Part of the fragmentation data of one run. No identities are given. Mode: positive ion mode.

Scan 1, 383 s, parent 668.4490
95.0852;94
135.1173;56
156.1475;210
161.1295;92
165.1261;62
184.0719;65
243.2178;187
261.2253;427
278.2494;999
292.2269;123
316.2301;128
373.3492;93
393.1793;429
632.4797;242

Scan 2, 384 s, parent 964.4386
155.0717;156
241.1073;113
327.1414;107
345.1557;46
413.1747;50
431.1907;51
499.2233;25
517.2278;61
585.2480;84
603.2706;44
689.3107;30
947.4303;21
961.3816;21
964.4355;999

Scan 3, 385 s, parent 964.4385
69.0344;46
155.0697;197
241.1062;137
259.1126;20
327.1443;149
345.1402;18
345.1691;23
413.1849;62
431.2078;15
499.2136;38
603.2441;18
671.2828;47
947.3597;30
964.4320;999

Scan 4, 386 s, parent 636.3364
155.0803;56
278.2481;112
305.2466;104
318.2432;120
319.1059;93
322.2777;53
323.1282;94
323.2649;54
336.0923;55
336.1027;68
351.1216;160
368.1271;171
383.1472;999
485.2166;435

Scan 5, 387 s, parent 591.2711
71.0513;196
83.0489;968
109.0278;203
123.1170;345
127.0334;391
227.0903;992
243.2035;242
245.1056;395
278.2464;744
315.1434;999
323.1330;279
327.1396;702
489.2034;215
574.2950;465

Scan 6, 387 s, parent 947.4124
69.0358;207
155.0698;999
241.0994;178
241.1138;386
327.1464;517
413.1820;390
431.1912;358
499.1973;255
517.2222;283
517.2395;173
585.2542;278
671.2781;199
689.3073;201
947.4014;177

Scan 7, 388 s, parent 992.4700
327.1391;60
367.1308;55
797.2938;54
883.3491;42
969.3798;827
969.4482;45
992.4754;999

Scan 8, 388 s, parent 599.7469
55.0570;121
83.0502;999
97.0283;161
101.0601;152
227.0913;534
327.1429;464
336.0986;125
349.1255;143
399.1109;128
411.1273;160
425.1102;187
426.1179;125
499.6654;486
529.1934;148

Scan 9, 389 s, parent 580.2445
55.0556;118
81.0356;115
83.0492;999
97.0285;129
101.0593;168
127.0361;179
209.0801;225
227.0895;752
228.0888;118
245.0998;628
309.1231;58
327.1410;478
353.1245;138
489.1938;72

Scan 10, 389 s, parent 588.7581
55.0551;94
81.0358;79
83.0492;999
101.0586;149
127.0383;69
145.0499;52
209.0755;94
227.0929;626
228.0984;82
245.1001;509
294.2434;100
327.1425;673
489.1947;248
571.2291;69

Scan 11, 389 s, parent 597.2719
55.0575;98
83.0508;999
101.0609;183
127.0396;83
209.0826;230
227.0930;791
245.1023;572
309.1375;119
327.1460;691
328.1472;80
453.1801;80
471.1825;76
489.2016;353
507.2097;98

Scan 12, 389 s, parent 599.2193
83.0507;372
97.0288;114
101.0604;85
227.0912;192
235.0288;129
249.0441;74
281.0709;118
327.1420;177
336.0985;144
399.1125;233
425.1115;212
499.1631;291
499.6681;122
599.2145;999

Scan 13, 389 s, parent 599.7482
55.0555;162
83.0499;999
97.0293;149
227.0923;586
281.0687;129
327.1460;436
336.0929;123
349.1311;123
399.1098;169
411.1285;184
425.1066;145
425.1227;132
499.6623;398
529.1900;187

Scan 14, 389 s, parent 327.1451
55.0560;209
69.0357;43
77.0409;68
80.9718;137
83.0490;999
98.9834;685
101.0564;78
152.0627;189
233.0329;235

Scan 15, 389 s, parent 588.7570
55.0563;157
83.0500;999
97.0303;84
101.0608;216
109.0279;71
127.0377;89
209.0803;175
227.0918;769
245.1001;586
309.1295;282
327.1418;623
389.1478;52
471.1688;127
489.1984;318

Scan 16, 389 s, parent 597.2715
55.0567;93
83.0502;999
97.0293;78
101.0605;185
127.0391;112
209.0813;213
227.0918;854
245.1023;589
309.1345;132
327.1444;834
328.1492;98
471.1879;166
489.1957;336
507.2036;71

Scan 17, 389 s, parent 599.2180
83.0501;446
97.0286;114
101.0602;73
139.0082;73
227.0902;249
281.0664;136
327.1420;114
336.0925;114
365.0942;74
399.1104;232
425.1130;344
499.1622;363
499.6605;140
599.2114;999

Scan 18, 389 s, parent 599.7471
55.0563;97
83.0503;999
97.0292;139
101.0605;120
227.0916;538
281.0689;127
327.1423;412
336.0977;97
349.1286;106
399.1107;103
425.1083;285
499.1647;118
499.6682;311
529.1876;128

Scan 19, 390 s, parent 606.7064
83.0488;432
127.0391;157
227.0926;404
241.0181;123
277.2176;99
278.2381;132
293.2064;136
294.2388;204
358.0228;113
380.0596;193
440.0930;999
441.0862;394
546.2667;93
560.1278;141

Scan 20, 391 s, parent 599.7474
83.0502;999
97.0292;189
101.0605;167
227.0913;602
235.0293;151
281.0664;174
309.1333;116
327.1420;465
399.1114;115
411.1290;180
425.1150;244
426.1154;129
499.6658;357
511.1753;146

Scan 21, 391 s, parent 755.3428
227.0941;94
235.0307;105
293.2087;97
294.2054;59
298.2798;59
336.0953;104
411.1248;46
413.1506;69
425.1146;176
599.2115;999
599.2383;111
599.7150;279
611.2174;295

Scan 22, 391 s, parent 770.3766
153.0555;331
307.0949;156
331.1503;162
337.1098;164
339.1265;520
369.1419;200
409.1643;677
441.1905;999
443.1823;94
455.2386;761
471.1990;387
599.2081;145
633.2751;262
753.5112;286

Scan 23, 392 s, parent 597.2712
55.0562;95
83.0504;999
101.0603;176
127.0393;93
209.0805;201
227.0921;910
228.0947;81
245.1037;582
309.1343;131
327.1453;838
328.1445;76
453.1732;99
471.1823;133
489.1970;322

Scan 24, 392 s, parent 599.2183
83.0495;416
97.0286;97
227.0919;218
235.0309;74
281.0710;177
327.1445;143
336.0960;127
343.0681;73
379.0713;68
399.1114;216
425.1068;328
499.1609;290
499.6706;112
599.2164;999

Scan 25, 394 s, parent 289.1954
41.0425;68
41.0467;41
57.0721;642
72.0460;263
100.0760;999
105.0721;88
156.1377;521
156.1506;80

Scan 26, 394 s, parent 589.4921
83.0519;106
121.1006;129
149.0605;81
163.1171;85
175.1502;66
259.2031;81
277.2130;110
279.1616;459
294.2424;999
301.1693;87
318.2476;179
327.1436;121
459.2577;107
572.3419;120

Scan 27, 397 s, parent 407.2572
91.0558;131
105.0714;154
132.1032;316
145.1054;120
175.1128;198
181.1022;505
193.0998;156
242.1144;117
291.1559;128
314.3204;177
315.2883;133
315.3119;999
348.2372;280
407.2550;479

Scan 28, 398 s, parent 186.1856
41.0413;212
43.0252;77
43.0646;51
56.9425;235
57.0353;176
57.0705;147
67.0540;64
81.0669;280
84.9600;999
88.0787;256
102.0893;79
186.1820;793

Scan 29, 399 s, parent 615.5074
280.2582;53
290.2515;54
316.2301;42
317.2154;42
318.2412;999
319.2324;128
320.2566;668
555.3162;56

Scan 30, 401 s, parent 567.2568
119.0467;149
131.0484;999
133.0639;115
147.0461;267
161.0589;461
163.0757;407
179.0718;364
185.0567;340
253.2130;121
263.2346;172
291.1044;337
465.1860;458
539.3791;141
549.4029;162

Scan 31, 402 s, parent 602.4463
89.0630;77
133.0850;119
215.1975;91
290.2645;106
307.1643;72
320.2562;111
334.2297;999
585.4097;200
602.4507;938

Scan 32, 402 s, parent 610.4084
73.0463;154
123.1131;55
185.1301;67
243.2153;51
245.2262;129
261.1555;80
267.0049;201
280.2644;999
281.2526;55
296.2594;141
298.2731;169
298.2965;85
316.2323;88
355.0715;526

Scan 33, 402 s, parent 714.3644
107.0490;279
133.0648;155
145.0640;276
147.0807;151
159.0810;144
163.0791;159
223.1357;124
325.1355;150
325.1513;225
515.2479;142
557.4035;147
637.2675;158
696.3856;220
714.3682;999

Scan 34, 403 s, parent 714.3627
107.0451;440
121.0669;312
133.0646;491
145.0630;128
145.0704;256
161.0935;90
163.0661;272
163.0765;902
189.0916;585
251.1082;337
325.1465;768
419.1784;145
469.2017;999
580.3623;684

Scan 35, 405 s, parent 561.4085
107.0491;42
215.1739;40
291.1914;999
292.1835;187
293.2201;70
335.2025;50

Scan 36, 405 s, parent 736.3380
69.0353;666
155.0688;999
241.1082;366
259.1202;90
345.1551;52
387.1601;164
413.1809;282
499.2260;62
736.3322;75

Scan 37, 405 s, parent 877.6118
433.3286;41
580.3442;999
580.3893;86
581.3314;48
581.3569;143
582.3488;105
582.3687;58

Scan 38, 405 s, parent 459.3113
113.0230;516
119.0883;113
135.1189;96
159.1156;105
161.1351;105
167.0699;999
181.0878;84
223.1158;93
261.1470;168
423.2777;384
423.2956;299
441.2979;392
441.3240;174
459.3181;666

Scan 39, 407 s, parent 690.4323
184.0730;54
280.2689;101
318.2430;535
395.1833;999

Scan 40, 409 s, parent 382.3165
316.1967;120
318.2117;999
334.1929;45
334.2067;52
336.2246;160
364.2178;237

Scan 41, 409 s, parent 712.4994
243.1371;111
279.2519;99
280.2637;168
318.2309;127
320.2540;127
381.1986;139
415.3044;97
526.3176;109
596.3961;361
650.4395;121
667.4875;367
695.4351;125
695.4780;999
712.4932;95

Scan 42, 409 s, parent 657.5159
223.1651;52
280.2638;118
281.2843;43
296.2566;77
318.2411;149
319.2413;105
320.2535;892
342.2044;51
345.1553;58
360.2526;999
360.3277;56
361.2214;48
362.2668;404
657.5253;90

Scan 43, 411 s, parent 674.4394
80.0494;265
117.0663;321
142.0867;118
210.1532;143
280.2658;331
296.2583;170
318.2230;529
318.2429;264
319.2423;353
320.2437;530
379.2080;577
379.2534;577
621.3566;739
639.4093;999

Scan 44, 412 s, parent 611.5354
81.0721;40
95.0854;44
245.2271;146
263.2361;239
279.2278;49
280.2639;999
281.2664;80
296.2618;62
297.2618;45
316.2245;628
318.2402;400

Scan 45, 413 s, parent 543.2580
133.0662;318
151.0389;396
151.0503;226
161.0562;759
179.0704;657
215.0666;180
261.0907;198
279.1225;999
307.1002;269
339.1182;395
339.1359;480
419.2782;251
441.1867;580
526.3623;422

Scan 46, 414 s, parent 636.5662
113.0982;163
229.1982;116
233.0990;88
279.2327;447
280.2552;352
296.2509;328
296.2650;999
320.2578;68
339.2548;53
341.3092;212
341.3259;71

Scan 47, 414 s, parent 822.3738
69.0348;438
129.0536;95
155.0714;999
173.0816;110
215.0935;245
241.1103;151
259.1123;45
327.1483;151
345.1353;103
473.2003;182

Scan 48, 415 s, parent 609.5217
251.2464;43
278.2394;40
279.2323;454
280.2372;53
296.2592;999
297.2592;123
316.2243;41
355.0702;58

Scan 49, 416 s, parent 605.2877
83.0502;999
101.0608;152
209.0814;190
227.0927;772
245.1041;611
318.2441;209
325.1598;123
327.1428;485
343.1788;380
453.1870;239
471.1653;127
489.1982;561
489.2311;130
507.2180;132

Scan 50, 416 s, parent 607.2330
83.0492;198
179.0691;155
191.0706;160
223.0955;119
224.0956;195
227.0949;251
277.0424;96
279.2299;145
293.1306;112
294.2426;199
295.0449;100
399.1044;101
427.3492;90
607.2327;999

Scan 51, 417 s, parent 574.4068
149.0222;481
205.0902;213
261.2307;240
279.1611;827
279.2313;495
279.2497;207
296.2578;999
318.2510;221
321.1228;399
353.1253;209
353.1378;140
421.2916;152
455.2004;844
574.3995;237

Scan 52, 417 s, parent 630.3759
281.2678;49
290.2653;999
318.2220;157
318.2438;859
320.2498;473
333.2021;54
335.1322;269
335.2136;161
335.2473;161
352.2640;220
630.3724;74

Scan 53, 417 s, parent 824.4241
69.0339;80
253.0825;102
253.0896;281
285.1075;999
286.1234;54
290.2740;55
318.2296;57
483.1667;565
585.2469;311
687.3354;337

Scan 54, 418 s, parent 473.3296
81.0723;143
195.0363;999
195.0452;666

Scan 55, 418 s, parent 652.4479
128.1088;246
263.2347;265
280.2419;304
280.2647;546
296.2612;999
297.2666;438
305.2487;253
355.3219;273
355.3412;342
437.3272;645
497.3722;364
501.2279;244
557.3882;343
652.4562;973

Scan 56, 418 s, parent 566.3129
107.0477;386
133.0694;173
135.0852;261
145.0616;406
149.0241;183
163.0723;191
237.1449;173
263.2299;365
280.2384;188
280.2632;999
296.2635;355
325.1368;203
325.1544;338
566.3162;178

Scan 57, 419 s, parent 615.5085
318.2408;999
319.2458;100
320.2531;159

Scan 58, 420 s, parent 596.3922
279.2340;59
280.2617;144
281.2650;201
318.2406;999

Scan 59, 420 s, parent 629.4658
245.2277;44
264.2310;57
280.2589;41
281.2635;128
318.2410;242
319.2394;155
333.2177;102
334.2147;999
611.2669;52

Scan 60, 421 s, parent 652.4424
257.1947;114
280.2607;134
296.2552;446
297.2673;158
318.2398;102
351.2708;155
355.3243;140
357.2148;135
419.3326;357
437.3425;999
455.3522;110
497.3640;363
575.3887;96
635.4260;173

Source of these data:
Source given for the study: unidentified soil organisms
MS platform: TripleTOF 5600
Method: positive mode, TripleTOF 5600
Material: soil
Data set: Nitrogen deposition soil samples
Tags: untargeted soil metabolomics
Repository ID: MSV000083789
